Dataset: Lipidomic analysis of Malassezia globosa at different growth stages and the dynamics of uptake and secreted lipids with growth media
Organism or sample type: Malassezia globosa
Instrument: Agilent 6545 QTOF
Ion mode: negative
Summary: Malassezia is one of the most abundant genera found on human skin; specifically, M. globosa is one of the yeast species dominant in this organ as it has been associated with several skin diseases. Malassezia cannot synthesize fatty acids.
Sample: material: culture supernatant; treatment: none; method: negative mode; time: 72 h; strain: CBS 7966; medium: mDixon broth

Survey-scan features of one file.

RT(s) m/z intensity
63 475.305 1.3e3
63 715.466 1.3e3
63 572.328 1.1e3
63 543.230 1.0e3
64 444.987 2.0e3
64 533.311 1.6e3
64 445.110 1.4e3
64 560.332 1.3e3
64 870.543 1.2e3
64 949.619 1.1e3
64 496.307 1.0e3
64 537.240 9.7e2
64 608.323 1.3e3
64 975.614 1.2e3
64 535.323 2.1e3
64 537.324 1.6e3
64 607.328 1.3e3
64 1355.928 1.2e3
64 515.326 1.1e3
65 1384.886 2.1e3
65 259.192 1.7e3
65 538.319 9.8e2
65 532.268 9.4e2
65 432.314 2.4e3
65 428.282 1.1e3
65 423.276 9.6e2
65 520.329 9.1e2
65 176.020 9.6e2
65 325.202 9.3e2
66 1390.900 1.6e3
66 311.224 1.2e3
67 477.323 1.1e3
67 357.230 1.1e3
67 399.240 2.2e3
67 969.006 9.4e2
69 223.797 1.4e3
69 167.836 9.8e2
69 119.025 1.9e3
69 155.874 1.3e3
69 911.640 1.3e3
70 451.309 2.3e3
70 385.240 2.4e3
70 525.319 1.7e3
70 170.833 1.5e3
70 506.331 1.4e3
70 125.900 2.0e3
70 576.319 1.1e3
70 528.319 9.6e2
70 507.278 9.2e2
71 359.282 1.9e3
71 901.604 1.0e3
71 842.550 9.6e2
71 471.253 2.2e3
71 498.271 2.0e3
71 107.025 1.7e3
71 525.288 1.1e3
71 520.365 1.2e3
72 172.830 1.4e3
72 121.041 1.4e3
72 483.288 1.9e3
72 116.026 1.4e3
72 225.795 1.6e3
72 467.329 9.8e2
72 138.860 9.3e2
72 467.303 9.2e2
73 169.834 1.3e3
73 534.345 1.2e3
73 168.836 1.2e3
73 221.800 1.0e3
73 205.014 2.0e3
73 479.265 1.5e3
73 616.317 1.0e3
73 501.303 9.1e2
73 130.017 2.5e3
73 906.571 2.1e3
73 287.224 2.1e3
73 131.014 2.1e3
73 259.192 1.9e3
73 802.497 1.5e3
73 130.997 1.3e3
73 942.633 1.1e3
73 283.193 9.2e2
74 450.292 2.1e3
74 326.189 2.0e3
74 204.018 1.9e3
74 421.228 1.6e3
74 547.296 1.3e3
74 813.552 1.1e3
74 720.462 2.2e3
74 856.597 1.8e3
74 568.291 1.6e3
74 548.293 1.0e3
74 512.305 1.0e3
74 524.291 1.0e3
74 544.295 9.6e2
74 838.584 2.3e3
74 595.294 2.0e3
74 558.292 1.2e3
74 548.210 1.1e3
74 735.479 1.0e3
